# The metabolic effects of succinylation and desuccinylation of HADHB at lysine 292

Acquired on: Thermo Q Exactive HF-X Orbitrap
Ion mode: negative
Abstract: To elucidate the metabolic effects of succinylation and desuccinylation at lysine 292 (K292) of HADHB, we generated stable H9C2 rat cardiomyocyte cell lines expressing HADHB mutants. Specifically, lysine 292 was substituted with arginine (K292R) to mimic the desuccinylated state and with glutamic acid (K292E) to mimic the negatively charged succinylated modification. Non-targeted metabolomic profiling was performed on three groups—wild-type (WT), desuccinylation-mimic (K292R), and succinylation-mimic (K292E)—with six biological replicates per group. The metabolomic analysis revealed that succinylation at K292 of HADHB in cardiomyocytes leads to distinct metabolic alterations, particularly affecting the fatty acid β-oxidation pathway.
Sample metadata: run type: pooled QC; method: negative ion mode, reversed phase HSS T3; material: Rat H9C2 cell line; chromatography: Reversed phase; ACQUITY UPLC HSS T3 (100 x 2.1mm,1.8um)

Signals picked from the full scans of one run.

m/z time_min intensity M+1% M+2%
112.0505 8.05 1.3e6 - -
183.0664 8.05 1.3e6 - -
143.0348 8.05 1.2e6 - -
144.0559 8.05 1.2e6 - -
211.0725 8.05 1.2e6 - -
200.0934 8.05 1.1e6 - -
173.0824 8.05 1.1e6 - -
252.1003 8.05 1.1e6 - -
179.0557 8.05 1.0e6 - -
182.0460 8.05 9.9e5 - -
132.0193 8.05 9.3e5 - -
136.0503 8.05 9.1e5 - -
175.0611 8.05 9.0e5 - -
147.0299 8.05 8.9e5 - -
161.0823 8.05 8.7e5 - -
170.0464 8.05 8.6e5 - -
146.0712 8.05 8.6e5 - -
241.2159 8.05 8.6e5 - -
101.0231 8.05 8.4e5 - -
239.1047 8.05 8.4e5 - -
114.0551 8.05 8.4e5 - -
188.0934 8.05 8.3e5 - -
120.0191 8.05 7.9e5 - -
223.0721 8.05 7.9e5 - -
174.0782 8.05 7.9e5 - -
159.0300 8.05 7.4e5 - -
199.0725 8.05 7.4e5 - -
142.0402 8.05 7.2e5 - -
156.0555 8.05 7.0e5 - -
229.2139 8.05 6.9e5 - -
146.0351 8.05 6.7e5 - -
129.0182 8.05 6.5e5 - -
171.1013 8.05 6.3e5 - -
227.1046 8.05 6.1e5 - -
320.2700 8.05 6.1e5 - -
160.0620 8.05 6.0e5 - -
251.1043 8.05 5.9e5 - -
185.0823 8.05 5.9e5 - -
188.0565 8.05 5.3e5 - -
134.0714 8.05 5.3e5 - -
95.0239 8.05 4.9e5 - -
96.0080 8.05 4.8e5 - -
313.2385 8.05 4.5e5 - -
202.0727 8.05 4.4e5 - -
703.5464 8.05 4.4e5 - -
613.5429 8.06 5.5e6 38 -
639.5562 8.06 1.9e6 51 -
383.3149 8.06 5.3e5 - -
150.0297 8.06 4.6e5 - -
183.0038 8.07 9.2e5 - -
400.2889 8.07 5.0e5 - -
544.4485 8.11 1.2e6 - -
460.3435 8.11 4.9e5 - -
649.3833 8.11 4.7e5 - -
420.2234 8.12 1.4e6 26 -
867.5112 8.12 6.7e5 - -
731.4872 8.12 5.1e5 - -
679.5092 8.13 1.2e6 50 47
400.2511 8.13 5.8e5 - -
805.5031 8.13 4.7e5 - -
600.5148 8.15 3.6e6 41 34
96.9588 8.15 2.9e6 - -
885.5501 8.15 1.5e6 - -
764.5138 8.15 1.2e6 - -
421.3685 8.15 1.0e6 - -
843.5127 8.15 7.9e5 55 -
822.5315 8.15 7.4e5 - -
762.5026 8.15 6.4e5 - -
798.5299 8.15 5.8e5 - -
770.4992 8.15 4.5e5 - -
356.2633 8.16 3.0e6 18 -
776.5521 8.16 2.0e6 - -
760.5191 8.16 7.3e5 - -
883.5302 8.16 6.1e5 57 -
818.5063 8.16 6.0e5 - -
738.5143 8.16 5.7e5 - -
762.5143 8.16 5.1e5 - -
761.5320 8.16 4.5e5 - -
603.5119 8.16 4.5e5 - -
108.0192 8.17 1.0e6 - -
733.4987 8.17 5.5e5 - -
484.2751 8.17 4.7e5 - -
736.5281 8.19 1.1e6 - -
790.5364 8.19 1.0e6 - -
323.2577 8.20 3.4e6 22 -
613.5432 8.20 1.2e6 - -
171.1381 8.20 8.1e5 - -
179.0554 8.20 7.0e5 - -
171.1014 8.20 5.5e5 - -
672.5001 8.20 5.0e5 - -
777.5637 8.21 9.4e5 - -
698.5147 8.21 5.1e5 - -
639.5574 8.22 1.7e6 46 -
742.5377 8.22 1.2e6 39 -
752.5568 8.22 1.1e6 31 -
744.5525 8.22 9.5e5 - -
768.5541 8.22 5.8e5 - -
419.3282 8.22 5.2e5 - -
351.2881 8.24 4.1e6 27 -
307.2994 8.24 2.7e6 20 -
